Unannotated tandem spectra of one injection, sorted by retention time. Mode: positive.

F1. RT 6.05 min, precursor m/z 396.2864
332.286 / 100.0
108.022 / 44.6
208.153 / 23.3
333.288 / 22.6
123.092 / 21.2
196.152 / 18.1
264.219 / 17.0
109.075 / 9.5
81.040 / 8.6
95.058 / 8.6
276.220 / 8.5
250.203 / 8.2
121.077 / 6.3
137.110 / 5.8
107.060 / 4.6
135.094 / 4.3

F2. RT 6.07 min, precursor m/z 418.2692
418.269 / 100.0
354.268 / 46.1
218.136 / 24.7
355.271 / 10.3
150.067 / 7.7
219.141 / 7.5
403.246 / 4.8
286.202 / 4.3
198.039 / 2.3
155.988 / 2.1
136.050 / 2.0
356.276 / 1.9

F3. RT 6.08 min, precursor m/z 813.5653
418.270 / 100.0
419.273 / 26.8
425.299 / 22.7
512.335 / 12.6
354.267 / 8.4
420.276 / 7.4
355.214 / 7.0
173.002 / 5.8
407.286 / 4.8
106.024 / 4.6
327.317 / 4.1

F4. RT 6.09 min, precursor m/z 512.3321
98.957 / 100.0
154.989 / 59.0
88.011 / 47.2
173.001 / 36.5
402.255 / 31.8
106.024 / 29.2
327.316 / 26.7
425.297 / 20.5
85.072 / 19.0
185.997 / 14.3
75.014 / 13.5
71.054 / 11.9
407.286 / 7.8
328.318 / 6.2
403.260 / 6.1
426.299 / 4.7
113.108 / 4.6
155.159 / 4.3

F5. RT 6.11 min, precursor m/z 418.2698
418.270 / 100.0
354.268 / 47.4
218.135 / 24.6
355.272 / 10.9
150.069 / 7.0
286.201 / 6.8
219.140 / 6.1
359.180 / 6.1
159.095 / 5.5
357.161 / 5.3
133.078 / 4.8
107.059 / 4.8
341.168 / 4.6
403.247 / 4.3
119.060 / 4.2
375.179 / 4.1
343.185 / 4.0
416.244 / 4.0
154.046 / 4.0
157.081 / 3.7
194.058 / 3.5
145.079 / 3.4
415.352 / 3.3
105.042 / 3.3
187.128 / 3.0
371.183 / 2.9
379.325 / 2.9
398.337 / 2.8

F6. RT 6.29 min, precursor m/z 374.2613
374.262 / 100.0
332.250 / 75.7
227.164 / 57.8
107.059 / 46.3
159.096 / 44.7
145.079 / 43.8
133.078 / 42.4
171.097 / 37.2
255.198 / 35.1
147.096 / 29.8
173.114 / 28.6
119.062 / 27.1
199.131 / 27.0
157.080 / 26.6
185.115 / 26.5
121.077 / 25.6
93.042 / 23.9
187.131 / 22.4
105.044 / 18.2
300.220 / 17.5
135.094 / 16.7
131.063 / 14.7
81.040 / 14.3
213.148 / 12.9
333.252 / 12.0
161.111 / 11.5
91.026 / 11.4
152.123 / 11.1

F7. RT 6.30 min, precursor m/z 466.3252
294.304 / 100.0
464.232 / 97.2
463.237 / 42.7
312.316 / 24.8
295.307 / 23.7
466.325 / 8.2
426.256 / 6.7
313.318 / 6.4
448.315 / 5.9
392.287 / 5.8
154.989 / 5.6
427.261 / 4.7

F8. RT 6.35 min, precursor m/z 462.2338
462.234 / 100.0
426.256 / 9.1
288.182 / 4.1
427.259 / 3.2
294.305 / 2.7
217.066 / 2.4
434.240 / 1.9
398.259 / 1.8
177.073 / 1.1
392.190 / 1.0
194.100 / 0.8
372.246 / 0.7
289.184 / 0.7
149.074 / 0.7
352.155 / 0.7
232.151 / 0.6
364.194 / 0.6
435.241 / 0.6
399.262 / 0.6
251.150 / 0.6
312.317 / 0.5

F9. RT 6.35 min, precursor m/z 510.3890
104.081 / 100.0
184.055 / 82.2
510.389 / 65.9
124.976 / 21.1
86.067 / 9.4
105.084 / 6.3
185.057 / 5.5

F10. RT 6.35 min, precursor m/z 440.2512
230.079 / 100.0
176.088 / 98.3
177.072 / 58.6
133.077 / 50.6
149.074 / 44.2
131.062 / 41.6
212.067 / 40.5
408.223 / 37.6
213.052 / 36.2
296.130 / 31.7
159.059 / 27.4
232.076 / 27.1
95.058 / 27.0
283.252 / 26.5
340.310 / 25.5
148.090 / 25.3
194.100 / 21.8
195.039 / 20.9
117.980 / 20.4
105.044 / 20.1
167.041 / 19.4
208.152 / 19.3
171.001 / 17.4
372.245 / 14.4
215.049 / 12.9
93.042 / 12.7
161.111 / 12.7
298.126 / 12.7

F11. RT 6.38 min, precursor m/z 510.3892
104.080 / 100.0
184.055 / 89.6
510.389 / 63.6
124.975 / 22.7
86.069 / 9.7
105.084 / 8.0
185.058 / 5.1

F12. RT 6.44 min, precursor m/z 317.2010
145.078 / 100.0
159.096 / 91.2
133.078 / 90.6
107.060 / 89.6
161.075 / 86.5
119.061 / 81.8
131.061 / 80.1
105.043 / 74.5
121.077 / 65.2
157.079 / 65.2
143.063 / 61.7
173.113 / 59.9
147.095 / 53.6
175.092 / 53.4
187.129 / 51.1
171.097 / 45.4
91.026 / 44.8
173.076 / 43.9
93.042 / 42.9
81.040 / 38.9
161.111 / 37.5
135.093 / 36.3
177.073 / 33.9
185.114 / 33.7
149.074 / 33.4
95.059 / 32.9
183.097 / 32.8
197.114 / 32.3

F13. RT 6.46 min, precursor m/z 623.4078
323.189 / 100.0
324.192 / 24.8
341.200 / 22.9
342.203 / 5.1

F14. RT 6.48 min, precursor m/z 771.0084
620.399 / 100.0
620.900 / 70.0
283.192 / 45.0
621.402 / 42.0
479.297 / 40.4
215.127 / 40.1
479.799 / 35.7
469.325 / 22.4
488.300 / 22.2
621.907 / 19.8
184.054 / 18.7
639.374 / 18.4
470.293 / 17.3
488.804 / 16.3
470.792 / 15.5
471.306 / 15.4
375.178 / 14.4
472.304 / 13.7
301.206 / 13.0
445.764 / 12.5
357.169 / 11.9
445.263 / 11.8
467.307 / 10.7
480.302 / 10.5
81.041 / 10.3
571.307 / 9.3
622.400 / 9.3
473.297 / 9.3

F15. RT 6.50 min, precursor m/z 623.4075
323.188 / 100.0
540.005 / 24.3
341.199 / 23.2
324.192 / 22.3
477.985 / 10.0
558.015 / 7.6
325.202 / 6.8
455.982 / 5.5
393.965 / 5.2
342.203 / 5.2
475.990 / 5.1

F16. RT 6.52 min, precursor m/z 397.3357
115.061 / 100.0
70.034 / 15.1
361.314 / 6.0
116.065 / 5.1
379.327 / 4.3

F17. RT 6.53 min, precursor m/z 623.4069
323.188 / 100.0
540.005 / 87.7
477.986 / 35.2
558.014 / 26.0
341.200 / 22.5
324.192 / 22.3
393.963 / 22.2
475.988 / 19.1
455.984 / 17.3
413.972 / 12.1
415.967 / 11.8
325.201 / 9.2
541.007 / 8.8
331.942 / 7.2
351.951 / 6.4
289.931 / 5.9
327.218 / 5.6
457.980 / 4.6
621.387 / 4.3
287.936 / 4.3

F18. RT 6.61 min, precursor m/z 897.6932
317.295 / 100.0
93.027 / 23.9
318.298 / 21.0
299.283 / 5.5
75.014 / 5.0
395.308 / 4.8

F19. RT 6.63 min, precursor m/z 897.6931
317.295 / 100.0
391.274 / 45.6
318.297 / 26.4
450.353 / 24.1
93.027 / 22.2
471.324 / 15.5
392.280 / 9.5
75.015 / 7.7
395.313 / 7.6
472.326 / 7.0
299.287 / 5.8
428.368 / 5.7
451.353 / 4.9
133.025 / 4.1

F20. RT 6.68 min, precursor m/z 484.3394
484.340 / 100.0
360.316 / 31.7
409.293 / 17.1
146.986 / 13.0
410.298 / 10.2
361.318 / 9.1
136.051 / 3.1
440.282 / 3.0
150.068 / 2.9
411.300 / 2.9
338.333 / 2.0
220.151 / 1.7
481.331 / 1.5

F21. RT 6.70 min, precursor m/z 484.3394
484.340 / 100.0
360.315 / 35.7
409.292 / 17.9
410.298 / 13.4
146.987 / 12.9
361.319 / 7.7
136.050 / 4.9
411.297 / 2.8
440.284 / 2.3
206.135 / 2.0
220.151 / 2.0
338.331 / 2.0
150.068 / 1.6

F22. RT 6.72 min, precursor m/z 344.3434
149.074 / 100.0
344.343 / 76.1
161.075 / 52.2
145.079 / 44.5
119.061 / 39.4
74.030 / 39.3
300.221 / 37.6
175.092 / 37.3
105.044 / 36.2
157.080 / 32.7
121.077 / 30.0
171.097 / 29.4
107.060 / 28.9
159.060 / 28.1
133.077 / 28.1
283.194 / 25.5
342.233 / 25.2
159.095 / 25.1
147.095 / 24.8
173.112 / 24.7
215.127 / 22.9
173.076 / 22.4
131.063 / 22.2
187.093 / 21.3
161.111 / 20.9
187.129 / 20.5
109.039 / 20.1
135.057 / 19.2

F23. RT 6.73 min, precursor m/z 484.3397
484.339 / 100.0
360.316 / 36.6
409.293 / 18.8
146.987 / 14.1
410.299 / 11.5
361.319 / 6.4
136.050 / 5.9
411.301 / 3.4
440.279 / 3.1
481.327 / 2.9
150.068 / 2.7
341.168 / 2.3
482.319 / 2.3
346.297 / 2.3
482.366 / 2.1
220.155 / 2.1
184.055 / 2.0
481.286 / 1.9
481.369 / 1.8
362.319 / 1.6
154.065 / 1.6
133.081 / 1.6
121.075 / 1.5
187.130 / 1.5

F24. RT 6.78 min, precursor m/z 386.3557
340.348 / 100.0
294.305 / 29.0
308.322 / 27.3
341.352 / 16.5
84.051 / 8.2
98.069 / 7.3
295.308 / 6.8
309.321 / 6.4

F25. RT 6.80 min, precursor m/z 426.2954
426.295 / 100.0
362.295 / 16.0
85.000 / 11.1
346.299 / 7.1
138.029 / 5.2
363.298 / 4.0
139.037 / 3.5
152.047 / 3.3
166.064 / 3.2
369.291 / 2.8
411.270 / 2.7
144.080 / 2.1
123.042 / 2.0
264.179 / 1.3
194.099 / 1.2
162.070 / 1.2
292.213 / 1.1
347.303 / 1.1
208.114 / 1.0
130.007 / 1.0
424.234 / 0.9
250.165 / 0.9
149.062 / 0.8
306.230 / 0.8
278.192 / 0.7
157.080 / 0.7
364.298 / 0.7
161.074 / 0.7

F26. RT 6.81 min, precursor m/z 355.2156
355.216 / 100.0
303.172 / 32.0
267.150 / 12.5
285.161 / 11.5
310.338 / 7.1
304.183 / 6.5
321.186 / 3.2
119.060 / 3.0
183.097 / 3.0
147.097 / 2.7
159.097 / 2.6
157.079 / 2.4
155.065 / 2.4
209.063 / 2.3
121.077 / 2.0
131.063 / 2.0
109.042 / 1.9
186.119 / 1.9
353.198 / 1.9
173.110 / 1.8
105.043 / 1.8
170.090 / 1.8
145.079 / 1.8
135.059 / 1.8
135.093 / 1.7
158.038 / 1.7
153.071 / 1.7
165.050 / 1.6

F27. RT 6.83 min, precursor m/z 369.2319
369.233 / 100.0
107.059 / 79.3
121.077 / 78.4
93.042 / 52.1
309.207 / 50.0
119.061 / 40.8
95.058 / 40.7
147.094 / 39.3
105.043 / 36.3
135.093 / 33.0
109.075 / 29.7
311.224 / 29.2
159.097 / 27.8
133.077 / 25.0
123.093 / 23.3
161.113 / 21.0
81.041 / 20.8
149.111 / 20.8
145.079 / 20.6
91.027 / 18.0
131.061 / 17.8
171.099 / 16.9
189.147 / 14.6
143.063 / 13.3
157.079 / 12.2
199.130 / 11.4
310.213 / 10.8
187.129 / 10.6

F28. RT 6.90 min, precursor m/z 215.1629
159.097 / 100.0
145.079 / 99.5
131.062 / 61.2
173.111 / 57.6
157.080 / 50.2
105.044 / 50.1
143.063 / 38.8
215.163 / 37.0
130.053 / 33.6
144.072 / 29.3
91.025 / 24.9
185.116 / 24.3
142.054 / 23.9
147.094 / 22.7
158.089 / 22.3
117.046 / 21.2
119.061 / 20.5
129.046 / 20.5
133.080 / 16.4
160.101 / 12.5
121.074 / 12.2
107.059 / 11.5
187.130 / 11.5
171.096 / 11.2
93.045 / 10.8
95.057 / 10.2
174.120 / 10.2
118.049 / 9.1

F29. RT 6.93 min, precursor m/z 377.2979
179.124 / 100.0
377.298 / 26.3
180.127 / 11.4
123.056 / 8.3

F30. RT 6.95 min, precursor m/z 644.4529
644.452 / 100.0
104.081 / 35.4
132.078 / 13.9
520.506 / 6.9
502.495 / 6.8
264.256 / 5.4
641.555 / 4.2
641.416 / 2.7
503.500 / 2.6
521.510 / 2.5
105.084 / 2.3
280.252 / 2.2

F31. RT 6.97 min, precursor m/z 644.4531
644.453 / 100.0
104.080 / 42.4
132.079 / 15.2
520.506 / 10.2
502.494 / 9.6
264.256 / 8.0
641.555 / 6.5
641.420 / 4.3
521.509 / 3.8
280.251 / 3.8
503.501 / 2.9
105.083 / 2.6
642.421 / 2.3
500.478 / 1.8

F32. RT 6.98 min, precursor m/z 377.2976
377.297 / 100.0
321.233 / 68.8
123.056 / 66.1
179.125 / 29.4
322.236 / 11.6
359.285 / 6.8
95.058 / 6.5
137.073 / 6.3
124.060 / 6.0
135.058 / 5.9
121.077 / 5.5
109.039 / 5.3
303.221 / 4.6
107.059 / 4.4
133.078 / 4.3
147.095 / 4.3
335.250 / 4.1
109.076 / 4.1
135.093 / 3.9
180.128 / 3.6
261.208 / 3.4
119.060 / 3.3
161.112 / 3.2

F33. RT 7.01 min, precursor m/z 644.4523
644.451 / 100.0
520.506 / 70.4
502.494 / 66.6
264.256 / 59.4
641.554 / 39.4
104.080 / 32.8
641.417 / 32.7
521.510 / 28.3
280.251 / 24.6
503.498 / 22.4
642.419 / 16.0
500.477 / 15.7
518.488 / 14.2
262.239 / 12.4
642.555 / 11.9
132.078 / 11.6
265.258 / 8.5
355.179 / 7.8
298.199 / 6.3
135.094 / 6.0
357.193 / 5.8
341.198 / 5.3
297.192 / 5.2
522.516 / 5.1
339.182 / 5.0
501.484 / 4.8
325.203 / 4.8
627.522 / 4.7

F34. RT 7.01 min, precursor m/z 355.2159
355.216 / 100.0
284.282 / 34.2
285.287 / 10.3
336.354 / 8.5
311.179 / 6.8
280.286 / 5.7
95.056 / 4.3
267.279 / 4.2
142.054 / 3.9
337.358 / 3.7
157.078 / 3.7
213.110 / 3.3
266.271 / 3.2
312.187 / 3.2
195.098 / 3.1
281.289 / 3.0
105.046 / 2.9
159.093 / 2.5
93.043 / 2.5
107.059 / 2.4
114.981 / 2.3
135.097 / 2.3
185.115 / 2.3
121.074 / 2.2
163.132 / 2.2
169.082 / 2.2
293.167 / 2.1
81.039 / 2.1

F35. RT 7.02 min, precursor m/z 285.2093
121.076 / 100.0
159.096 / 94.5
133.078 / 94.3
105.042 / 88.2
119.060 / 80.9
145.079 / 79.2
107.059 / 75.5
143.063 / 69.2
131.062 / 69.0
157.080 / 66.3
161.076 / 55.9
173.112 / 55.9
95.058 / 53.6
285.208 / 51.3
171.096 / 45.0
81.040 / 40.8
147.093 / 40.8
199.131 / 40.7
227.163 / 39.5
197.117 / 38.1
109.075 / 38.1
267.195 / 37.8
183.098 / 35.3
91.026 / 34.2
211.135 / 34.2
79.024 / 33.9
93.041 / 32.3
189.145 / 31.0

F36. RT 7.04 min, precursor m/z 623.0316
623.032 / 100.0
540.004 / 71.7
477.987 / 26.1
558.016 / 22.9
475.989 / 15.5
393.963 / 14.0
455.985 / 13.5
415.966 / 10.7
413.970 / 10.3
331.945 / 8.8
541.007 / 7.5
351.951 / 6.7
289.932 / 6.0
478.984 / 4.2
457.977 / 3.6

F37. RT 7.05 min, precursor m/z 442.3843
442.384 / 100.0
84.999 / 74.9
439.297 / 18.2
383.308 / 16.8
144.078 / 12.0
440.298 / 7.1
281.271 / 6.6
86.003 / 4.2
123.091 / 3.3
384.318 / 3.1

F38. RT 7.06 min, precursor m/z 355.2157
355.216 / 100.0
284.283 / 4.7
121.077 / 3.9
129.047 / 3.8
133.078 / 3.5
109.076 / 2.8
145.077 / 2.8
285.283 / 2.8
187.129 / 2.6
345.160 / 2.4
197.119 / 2.2
135.054 / 2.2
179.017 / 2.2
159.096 / 2.2
310.329 / 2.1
336.352 / 2.1
107.061 / 2.0
180.078 / 2.0
148.064 / 1.9
121.038 / 1.9
221.065 / 1.9
215.102 / 1.8
95.057 / 1.8
105.046 / 1.8
353.151 / 1.8
116.958 / 1.7
155.021 / 1.7
161.078 / 1.7

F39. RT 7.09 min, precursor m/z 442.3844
442.385 / 100.0
84.999 / 77.6
383.308 / 19.1
144.080 / 12.7
439.296 / 11.5
384.314 / 4.6
95.058 / 4.1
440.312 / 4.0
145.079 / 3.3

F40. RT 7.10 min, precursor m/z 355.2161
355.216 / 100.0
331.204 / 3.1
109.038 / 3.1
133.081 / 3.0
105.044 / 2.7
121.041 / 2.6
323.317 / 2.3
93.043 / 2.1
119.063 / 2.1
322.318 / 2.0
135.092 / 1.9
211.091 / 1.9
98.961 / 1.8
227.049 / 1.8
294.271 / 1.8
214.082 / 1.8
183.099 / 1.8
341.166 / 1.8
284.281 / 1.7
117.043 / 1.7
171.101 / 1.7
83.021 / 1.6
135.059 / 1.6
230.123 / 1.6
345.720 / 1.5
134.084 / 1.5
137.006 / 1.5
236.147 / 1.4

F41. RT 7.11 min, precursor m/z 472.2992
472.299 / 100.0
412.277 / 64.8
413.279 / 17.9
315.220 / 4.9

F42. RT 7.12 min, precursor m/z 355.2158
355.215 / 100.0
294.269 / 8.8
295.271 / 5.9
337.291 / 4.1
266.268 / 3.8
147.057 / 3.6
264.250 / 3.5
225.065 / 3.5
81.042 / 3.2
157.079 / 3.2
109.075 / 3.1
105.045 / 2.8
145.077 / 2.8
311.175 / 2.6
193.033 / 2.4
197.117 / 2.4
174.063 / 2.3
237.064 / 2.3
149.108 / 2.2
213.030 / 2.2
215.042 / 2.1
149.073 / 2.1
313.197 / 2.1
313.264 / 2.0
133.081 / 2.0
179.022 / 2.0
187.126 / 2.0
322.315 / 2.0

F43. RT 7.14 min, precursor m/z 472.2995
472.300 / 100.0
412.277 / 75.5
413.280 / 22.4
369.348 / 17.3
469.440 / 9.8
312.284 / 9.3
368.347 / 8.0
369.194 / 7.5
204.969 / 4.9
311.285 / 4.9
375.243 / 4.8
470.432 / 4.4
147.095 / 3.7
370.345 / 3.5
173.077 / 3.4
470.322 / 3.3
470.377 / 3.2
102.065 / 3.1

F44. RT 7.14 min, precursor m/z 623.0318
623.032 / 100.0
540.004 / 74.2
477.985 / 30.8
558.014 / 23.8
455.983 / 17.3
475.989 / 16.2
393.965 / 15.9
413.971 / 11.4
415.967 / 10.2
331.944 / 8.6
541.008 / 8.5
289.932 / 5.2
351.952 / 5.2
457.979 / 5.2
353.948 / 4.2
395.961 / 4.0

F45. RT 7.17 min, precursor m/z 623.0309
623.032 / 100.0
540.004 / 74.1
477.985 / 26.9
558.015 / 25.2
475.990 / 18.2
455.982 / 15.3
393.963 / 15.1
413.971 / 10.5
415.965 / 10.4
331.944 / 9.7
541.007 / 8.5
351.951 / 5.7
289.932 / 5.0
457.979 / 4.7
478.986 / 4.5
353.947 / 3.7

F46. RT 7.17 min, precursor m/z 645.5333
520.506 / 100.0
502.495 / 88.2
643.432 / 67.6
264.255 / 65.1
503.499 / 36.8
521.508 / 35.5
280.251 / 29.1
518.490 / 19.1
265.259 / 17.4
500.477 / 15.0
642.418 / 14.7
262.239 / 13.8
642.557 / 11.3
341.202 / 7.3
519.491 / 7.2
522.514 / 6.8
504.503 / 6.7
327.216 / 6.2
357.196 / 6.0
109.076 / 5.6
501.483 / 5.4
145.080 / 5.3
325.201 / 5.3
135.094 / 5.2
343.179 / 5.1
121.077 / 5.1
326.211 / 4.9
281.257 / 4.8

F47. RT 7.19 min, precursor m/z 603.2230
603.223 / 100.0
527.205 / 78.5
499.208 / 71.5
498.201 / 61.6
528.209 / 28.8
500.213 / 26.2
529.192 / 11.8
543.201 / 11.5
544.205 / 11.4
483.212 / 10.2
520.209 / 9.0
526.196 / 9.0
484.185 / 6.7
501.219 / 6.4
497.190 / 5.5
482.204 / 5.1
548.205 / 4.8
530.193 / 4.5
516.216 / 4.5
545.212 / 4.5
525.186 / 4.5
488.217 / 3.9
601.385 / 3.6
471.214 / 3.2

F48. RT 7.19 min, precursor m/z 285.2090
159.096 / 100.0
145.079 / 90.1
133.077 / 89.1
157.080 / 86.6
107.059 / 84.2
171.097 / 83.7
105.044 / 81.1
119.061 / 79.6
93.043 / 65.6
285.210 / 64.4
173.113 / 62.4
121.077 / 55.1
95.058 / 53.1
147.095 / 48.5
109.075 / 47.9
227.164 / 47.5
197.116 / 46.8
91.027 / 42.1
161.112 / 42.1
135.093 / 41.8
161.076 / 40.5
169.080 / 39.2
185.114 / 38.4
143.062 / 38.4
269.214 / 37.6
149.074 / 33.4
131.062 / 32.1
183.097 / 30.5

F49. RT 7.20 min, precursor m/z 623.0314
623.031 / 100.0
540.004 / 83.4
477.986 / 30.3
558.014 / 28.2
475.990 / 18.7
455.984 / 15.8
393.963 / 14.3
413.969 / 12.6
415.967 / 10.7
331.944 / 9.1
541.008 / 8.7
351.952 / 8.6
457.979 / 5.4
289.930 / 4.9
478.983 / 3.8
621.374 / 3.8
290.915 / 3.7

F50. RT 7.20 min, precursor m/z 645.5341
343.185 / 100.0
643.432 / 66.2
520.506 / 58.8
502.495 / 57.4
264.256 / 52.5
361.197 / 41.3
521.508 / 25.3
503.499 / 23.6
280.251 / 23.3
344.188 / 17.9
265.259 / 12.3
518.492 / 12.1
500.478 / 10.9
642.421 / 10.8
642.557 / 9.6
262.239 / 9.0
504.503 / 6.4
362.202 / 6.3
522.514 / 6.2
501.479 / 5.2
341.201 / 5.0
339.186 / 4.9
133.077 / 4.8
342.207 / 4.1
107.059 / 4.0

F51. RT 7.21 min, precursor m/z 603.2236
603.223 / 100.0
527.206 / 75.3
499.207 / 69.2
498.202 / 63.0
528.208 / 36.9
500.216 / 34.3
529.216 / 30.1
501.223 / 22.3
601.385 / 16.7
544.208 / 14.0
543.197 / 10.1
483.205 / 8.2
526.198 / 7.5
530.225 / 7.4
482.205 / 7.3
497.191 / 6.8
531.199 / 6.6
159.096 / 6.6
173.115 / 6.6
133.079 / 6.0
530.190 / 5.9
520.209 / 5.7
484.193 / 5.6
545.213 / 5.5
516.215 / 5.4
157.079 / 4.8
548.209 / 4.5
546.220 / 4.4

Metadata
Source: Sarcophyton glaucum
Mass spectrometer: maXis
Study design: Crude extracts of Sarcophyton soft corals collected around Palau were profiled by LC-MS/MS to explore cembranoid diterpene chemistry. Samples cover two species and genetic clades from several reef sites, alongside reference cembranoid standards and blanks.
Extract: dichloromethane-methanol (1:1)
Latitude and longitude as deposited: 7.26 N, 134.52 E
Setting: Short Drop-Off, outer slope
Strain: S. glaucum clade D
Method: C18 reverse phase, ESI positive, maXis
Material: soft coral crude extract
Project: Sarcophyton coral samples from Palau
